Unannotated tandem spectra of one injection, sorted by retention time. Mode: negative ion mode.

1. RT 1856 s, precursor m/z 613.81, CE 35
|m/z|Intensität|
|-----|-----|
|466.73|73|
|495.73|105|
|527.12|63|
|567.98|592|
|569.72|358|
|581.70|999|
|590.75|143|
|595.68|757|
|596.59|520|

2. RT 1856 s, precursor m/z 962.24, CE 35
|m/z|Intensität|
|-----|-----|
|875.76|147|
|915.76|138|
|916.49|658|
|947.65|999|

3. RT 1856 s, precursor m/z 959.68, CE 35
|m/z|Intensität|
|-----|-----|
|913.21|999|
|927.23|633|
|948.15|661|

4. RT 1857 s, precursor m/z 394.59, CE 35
|m/z|Intensität|
|-----|-----|
|193.15|200|
|255.17|240|
|287.26|196|
|303.14|73|
|316.22|76|
|321.07|604|
|321.97|175|
|330.75|114|
|331.46|195|
|333.03|158|
|349.09|999|
|350.89|158|
|357.95|251|
|376.97|315|
|378.99|150|
|386.36|108|

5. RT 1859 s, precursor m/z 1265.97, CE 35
|m/z|Intensität|
|-----|-----|
|1006.02|62|
|1106.12|999|
|1235.70|196|

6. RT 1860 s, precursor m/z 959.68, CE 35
|m/z|Intensität|
|-----|-----|
|859.67|392|
|884.42|240|
|914.97|476|
|936.83|987|
|959.89|999|

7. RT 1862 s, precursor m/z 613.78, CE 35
|m/z|Intensität|
|-----|-----|
|523.87|254|
|541.14|59|
|560.78|367|
|567.81|556|
|569.27|143|
|570.76|264|
|573.29|300|
|576.31|352|
|584.68|794|
|590.48|231|
|594.99|751|
|595.88|999|
|597.13|779|
|605.77|134|

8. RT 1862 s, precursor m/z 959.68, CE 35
|m/z|Intensität|
|-----|-----|
|884.86|253|
|893.10|999|
|912.51|269|
|913.64|340|
|950.08|277|

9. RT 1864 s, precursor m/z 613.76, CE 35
|m/z|Intensität|
|-----|-----|
|477.37|278|
|482.97|115|
|538.81|202|
|545.38|291|
|556.98|556|
|566.87|450|
|569.78|999|
|571.09|617|
|590.73|264|
|598.93|157|
|607.17|595|

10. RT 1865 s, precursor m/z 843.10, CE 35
|m/z|Intensität|
|-----|-----|
|706.70|398|
|796.34|507|
|800.75|134|
|810.90|999|
|819.69|562|
|824.59|944|

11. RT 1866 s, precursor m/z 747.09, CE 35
|m/z|Intensität|
|-----|-----|
|639.71|342|
|656.71|572|
|658.58|186|
|660.91|402|
|662.81|247|
|700.91|772|
|701.81|247|
|703.84|401|
|710.75|710|
|726.28|911|
|728.67|999|
|746.73|360|

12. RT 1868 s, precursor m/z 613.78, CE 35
|m/z|Intensität|
|-----|-----|
|459.93|257|
|549.11|674|
|560.37|223|
|567.13|107|
|568.22|472|
|570.29|965|
|576.93|320|
|581.89|999|
|585.78|84|
|586.88|73|
|590.99|524|
|594.90|661|
|595.98|431|
|599.16|377|
|604.76|497|

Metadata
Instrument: LTQ-FT (Thermo Fisher Scientific)
Sample: blank injection
Title: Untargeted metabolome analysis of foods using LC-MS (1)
